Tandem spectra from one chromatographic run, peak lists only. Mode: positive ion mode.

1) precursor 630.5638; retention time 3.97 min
357.0681 100
355.0701 73
373.0995 70
371.1012 55
356.0714 54
223.0638 53
372.1025 45
447.1186 41
431.0876 34
225.0602 32

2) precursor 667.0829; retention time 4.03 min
556.0590 100
494.0327 71
184.0731 61
369.3460 56
667.0781 41
658.4167 27
632.1109 27
632.1393 27
572.0699 25
571.0627 13

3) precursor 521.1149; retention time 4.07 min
281.0506 100
223.0638 74
207.0329 30
299.0625 25
521.1205 21
225.0454 18
297.0861 15
400.9846 13
503.1064 13
430.0916 11

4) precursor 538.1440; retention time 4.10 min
281.0508 100
223.0632 92
299.0618 33
207.0310 32
521.1174 27
297.0802 21
538.1422 20
225.0411 18
503.1058 10
209.0112 5

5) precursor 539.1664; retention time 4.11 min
282.0512 100
223.0627 97
281.0511 81
224.0640 72
522.1193 56
300.0626 35
299.0620 28
207.0320 26
298.0854 21
208.0336 19

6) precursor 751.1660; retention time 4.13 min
751.1638 100
184.0724 28
59.0623 25
716.0884 10
656.0732 9
638.1031 9
716.1304 7
416.0428 6
638.0832 6
475.0046 5

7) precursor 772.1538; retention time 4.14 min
661.0179 100
598.9871 72
599.0320 51
737.0723 41
677.0312 27
197.0765 26
677.0761 19
597.9839 14
135.0621 13
587.0294 10

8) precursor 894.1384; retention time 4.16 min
721.0157 100
894.1313 30
783.0355 23
799.0527 17
859.0961 6
642.9694 5
646.9866 3
719.9781 2

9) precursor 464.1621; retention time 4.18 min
355.0700 100
281.0520 50
266.9994 22
357.0913 17
223.0651 15
464.1633 14
207.0328 13
299.0614 13
297.0805 9
285.0119 7

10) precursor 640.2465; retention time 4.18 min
355.0705 100
640.2426 82
429.0879 59
445.1217 48
161.0962 43
341.0175 29
605.1962 23
463.1288 21
373.0788 18
281.0522 13

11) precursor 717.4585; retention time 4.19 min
717.4592 100
481.2830 9
499.2893 3
177.1275 2
184.0767 2
682.2025 2
490.0501 1
219.1734 1
700.4239 1
506.0905 1

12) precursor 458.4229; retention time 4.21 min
88.1129 100
398.2924 82
458.4199 75
441.3211 21
397.2887 21
155.0328 19
173.0330 17
314.1070 16
174.0474 16
207.0283 14

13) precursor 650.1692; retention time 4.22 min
477.0540 100
650.1751 81
539.0692 74
135.0624 72
326.9644 52
388.9806 43
539.0184 41
555.0976 33
197.0768 28
615.0850 22

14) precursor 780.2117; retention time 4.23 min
780.2089 100
373.0976 37
371.1000 31
355.0710 25
356.0725 20
447.1199 20
357.0685 19
372.1004 16
223.0616 15
371.3153 15

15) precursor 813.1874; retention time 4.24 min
813.1870 100
700.1062 32
535.9646 16
550.0157 12
184.0744 10
59.0620 9
552.0615 9
540.0701 9
549.0234 8
614.0916 8

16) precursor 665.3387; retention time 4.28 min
570.0784 100
554.0521 92
492.0284 57
237.1660 52
133.0636 44
411.1775 36
119.0851 34
656.4921 27
449.9898 27
647.1694 24

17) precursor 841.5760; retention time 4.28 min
841.5814 100
184.0727 10
823.5856 5
721.4351 4
806.2735 4
782.5171 4
781.4359 4
823.5559 4
658.5032 4
838.8635 3

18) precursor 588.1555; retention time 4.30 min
477.0527 100
326.9659 82
415.0372 68
135.0623 59
588.1612 56
481.0825 42
493.0795 42
403.0338 32
465.0489 23
553.1186 19

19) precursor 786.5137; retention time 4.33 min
786.5172 100
613.0160 16
751.0909 14
751.2689 13
355.0682 12
596.9867 12
534.9713 11
400.9944 11
429.0873 11
184.0734 9

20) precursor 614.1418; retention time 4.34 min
614.1407 100
579.1049 73
563.0688 38
400.9835 36
475.0036 35
415.0341 33
597.1112 25
281.0493 24
341.0183 22
489.0506 21

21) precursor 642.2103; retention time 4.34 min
355.0683 100
369.0855 80
385.1138 76
371.1036 57
531.0629 53
547.0969 46
607.1322 39
459.1256 38
448.9867 37
445.1194 28

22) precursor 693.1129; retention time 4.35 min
693.1179 100
599.0467 13
675.1006 12
184.0733 11
197.0864 9
135.0652 8
358.0758 8
404.9794 8
197.0736 7
615.0803 7

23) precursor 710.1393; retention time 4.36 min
599.0336 100
537.0172 68
710.1379 66
675.1004 44
693.1100 43
615.0647 42
135.0622 41
197.0781 31
525.0148 26
463.0000 18

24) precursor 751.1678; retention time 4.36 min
751.1592 100
59.0628 20
716.1151 12
184.0724 12
578.0421 12
371.0950 9
640.0828 7
638.0899 7
626.0337 7
550.0209 6

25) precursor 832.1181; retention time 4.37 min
659.0033 100
832.1217 63
721.0207 52
797.0866 47
737.0494 28
584.9837 14
580.9586 8
642.9677 7
647.0036 7
522.9606 5

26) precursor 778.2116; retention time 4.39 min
778.2076 100
355.0692 69
371.1003 63
429.0874 31
223.0627 17
281.0505 17
445.1191 15
521.1172 11
297.0821 11
341.0172 9

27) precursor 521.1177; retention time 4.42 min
281.0484 100
223.0616 79
521.1161 52
207.0326 41
299.0623 38
297.0840 19
265.0200 16
225.0413 15
415.0314 11
326.9614 5

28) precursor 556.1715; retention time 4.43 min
281.0525 100
371.1007 90
355.0728 88
556.1671 88
297.0834 75
223.0637 74
299.0736 41
225.0562 23
266.9965 21
207.0329 19

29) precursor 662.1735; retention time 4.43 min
400.9835 100
489.0511 95
645.1570 40
627.0870 21
662.1646 20
551.0236 19
567.1025 19
551.0665 16
462.9462 15
555.0967 13

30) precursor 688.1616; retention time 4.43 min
653.1258 100
688.1627 68
415.0372 62
355.0692 56
671.1310 42
505.0877 39
400.9837 39
489.0553 36
637.0897 25
281.0499 24

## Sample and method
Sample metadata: run type: pooled QC
Data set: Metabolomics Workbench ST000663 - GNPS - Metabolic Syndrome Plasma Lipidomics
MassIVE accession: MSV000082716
